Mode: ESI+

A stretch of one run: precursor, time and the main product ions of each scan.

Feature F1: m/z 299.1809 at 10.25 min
strong (>30%): 299.1828
medium (5-30%): 90.9767 132.9896 237.0965 239.1451 253.1772 283.1826 297.1729 297.2053 297.2366
weak (<5%): 149.0819 256.2312 261.1876 295.0779

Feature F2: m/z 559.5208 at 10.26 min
strong (>30%): 559.5167
medium (5-30%): 121.0629 556.2832 556.4385 557.3011 557.3821
weak (<5%): 171.0615 239.0480 263.0015 265.0592 277.1398 393.2102 423.1302 441.0958

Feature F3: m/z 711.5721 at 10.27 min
strong (>30%): 711.5776
medium (5-30%): 134.9956 176.7898 177.0809 215.1562 334.7832 447.2882 691.4781 703.7144 707.7113 708.4648 709.0105 709.4964 709.8362

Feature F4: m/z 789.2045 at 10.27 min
strong (>30%): 789.2052
medium (5-30%): 388.2435 389.0468 414.1241 470.9955 642.8329 656.9644 728.9841 742.4969 786.4808 787.2719 787.3835 787.4929 787.5723

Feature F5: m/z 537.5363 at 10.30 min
strong (>30%): 282.2783 537.5388
medium (5-30%): 178.9049 203.0573 257.0208 276.1954 281.3002 282.2105 283.2784 299.3001 494.9677 521.5086 534.5417 535.4594

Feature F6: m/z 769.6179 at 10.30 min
strong (>30%): 769.6201
medium (5-30%): 157.1212 331.2232 424.2690 482.8279 490.3136 525.3331 563.3574 630.4363 672.3653 722.0349 766.5076 767.3661 767.6027

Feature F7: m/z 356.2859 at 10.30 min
strong (>30%): 223.0950 281.0861 354.2276 356.2856
medium (5-30%): 250.9851

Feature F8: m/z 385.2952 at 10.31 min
strong (>30%): 385.2903
medium (5-30%): 225.0780 383.2014
weak (<5%): 184.8927 211.8695 217.1109 276.0019 295.1225 303.1176 324.1487 338.3530 339.3583 383.2469 383.4509

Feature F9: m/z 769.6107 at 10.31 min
strong (>30%): 769.6204
medium (5-30%): 101.0914 287.8566 335.2308 380.2493 389.2462 496.8490 595.3638 598.3076 605.4235 691.9690 750.0126 766.4783 767.5451

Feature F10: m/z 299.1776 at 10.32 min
strong (>30%): 90.0627 174.1004 253.1802
medium (5-30%): 152.9657 165.0108 254.1841 278.9081 284.0732 297.1639 297.2260

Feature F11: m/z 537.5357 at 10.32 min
strong (>30%): 282.2775 537.5384
medium (5-30%): 135.0000 281.2974 283.2852 299.3048
weak (<5%): 203.0563 255.2517 263.0392 297.0258 400.9884 409.2389 534.3749 534.4597

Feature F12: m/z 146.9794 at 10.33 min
strong (>30%): 123.9640
medium (5-30%): 118.9604

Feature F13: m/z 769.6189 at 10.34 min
strong (>30%): 769.6197
medium (5-30%): 119.0877 254.1805 286.8504 291.2270 354.9005 355.2428 621.3948 725.4915 728.9871 733.4821 766.0093 766.5286 766.5882

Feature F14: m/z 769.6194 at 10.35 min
strong (>30%): 769.6218
medium (5-30%): 238.8198 273.1910 344.8966 351.0811 373.9131 482.7958 549.1794 555.0073 744.7920 753.7469 767.1830 767.5352 767.5913

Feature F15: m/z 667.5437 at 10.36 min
strong (>30%): 667.5463
medium (5-30%): 273.2007 312.6741 335.2074 403.2377 433.2521 447.2821 465.2704 503.3128 552.3364 631.4636 663.9617 665.4512 665.4926

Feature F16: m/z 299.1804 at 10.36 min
strong (>30%): 299.1844
medium (5-30%): 85.9980 90.9753 123.0811 129.9896 132.9779 139.0627 216.9669 227.1514 228.9403 283.1789

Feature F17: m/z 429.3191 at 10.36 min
strong (>30%): 429.3187
medium (5-30%): 82.9414 170.9614 205.0795 289.1356 293.1331 302.1308 359.2149 397.8081 398.8300 403.8025 427.2012 427.3013 427.3409

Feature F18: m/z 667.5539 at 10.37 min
strong (>30%): 667.5486
medium (5-30%): 197.0816 297.1369 335.0039 344.2480 362.7459 393.3111 440.9784 619.9358 664.4490 665.4446
weak (<5%): 321.1719 322.7172 350.2197

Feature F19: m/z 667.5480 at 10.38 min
strong (>30%): 667.5524
medium (5-30%): 89.0669 134.1012 189.0593 286.2782 299.1639 303.1998 337.1046 461.3252 587.3859 664.4399 664.4808 665.2025 665.4680

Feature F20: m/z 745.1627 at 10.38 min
strong (>30%): 181.0731 293.2062 330.2093 438.7845 453.3264 542.3673 726.5300 741.1793 742.0198 742.5067 742.5966 743.1788 743.3525 743.4908

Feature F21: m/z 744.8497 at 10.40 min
strong (>30%): 744.8401
medium (5-30%): 99.0790 132.9844 217.0394 346.9429 383.2725 565.0720 582.4084 690.9266 703.9747 714.3470 740.8448 741.2471 743.0074

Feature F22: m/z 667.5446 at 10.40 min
strong (>30%): 667.5469
medium (5-30%): 101.0716 173.0770 206.8911 268.1067 284.2604 341.2301 377.0935 558.0136 595.3793 607.0097 665.1696 665.2948 665.4730

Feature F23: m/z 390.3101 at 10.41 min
strong (>30%): 390.3077
medium (5-30%): 176.9862 223.0334 233.0833 241.0423 388.2776
weak (<5%): 107.9496 181.0729 185.1093 222.9808 240.9601 262.0542 346.9093 349.0392

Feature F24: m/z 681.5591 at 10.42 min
strong (>30%): 681.5627
medium (5-30%): 202.0770 281.1547 333.2198 351.2435 439.2226 512.9516 513.2318 516.2233 615.5026 678.4617 679.3582 679.4519 679.5785

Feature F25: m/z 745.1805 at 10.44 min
strong (>30%): 745.1784
medium (5-30%): 235.1636 293.2022 327.7067 461.2441 541.0076 699.2032 725.4862 730.9316 741.5765 742.0067 743.0182 743.2462 743.5167

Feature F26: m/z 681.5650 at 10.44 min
strong (>30%): 681.5656
medium (5-30%): 215.0541 264.2657 265.1344 281.2400 341.1648 363.0318 366.1154 376.0654 431.2593 597.4373 677.7081 679.6285 680.0070

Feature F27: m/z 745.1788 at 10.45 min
strong (>30%): 745.1815
medium (5-30%): 132.9907 255.1583 318.7150 363.9012 620.4490 693.2236 698.4471 743.2513 743.5077 743.5663
weak (<5%): 133.0902 237.0895 547.8665

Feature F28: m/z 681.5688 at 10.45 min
strong (>30%): 681.5692
medium (5-30%): 209.0833 224.1788 266.9167 378.2998 395.9148 418.2689 540.3740 550.3289 616.0267 616.5107 662.6726 679.4287 679.5425

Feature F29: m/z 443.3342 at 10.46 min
strong (>30%): 443.3335
medium (5-30%): 80.0317 192.9071 193.0855 211.0908 217.0946 263.0444 441.2420 441.3226 441.4240
weak (<5%): 304.9817 315.1867 376.9460 378.1935

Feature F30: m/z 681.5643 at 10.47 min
strong (>30%): 681.5627
medium (5-30%): 300.1889 305.8715 678.6301 679.4636 679.5549
weak (<5%): 186.1235 207.1353 396.8066 460.2772 677.6729 678.0809 678.4869 679.4057

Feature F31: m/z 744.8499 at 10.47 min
strong (>30%): 744.8415
medium (5-30%): 101.0955 306.1857 363.9160 401.2248 496.8385 501.2496 515.5940 524.3179 562.3841 725.4865 741.4352 741.5756 743.1815

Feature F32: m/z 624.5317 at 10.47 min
strong (>30%): 622.0295
medium (5-30%): 477.9889 540.0055 624.5287
weak (<5%): 558.0165

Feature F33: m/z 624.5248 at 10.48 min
strong (>30%): 622.0280
medium (5-30%): 540.0034 624.5280

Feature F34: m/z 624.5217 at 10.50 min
strong (>30%): 622.0289
medium (5-30%): 540.0055 624.5295
weak (<5%): 475.9915 477.9927
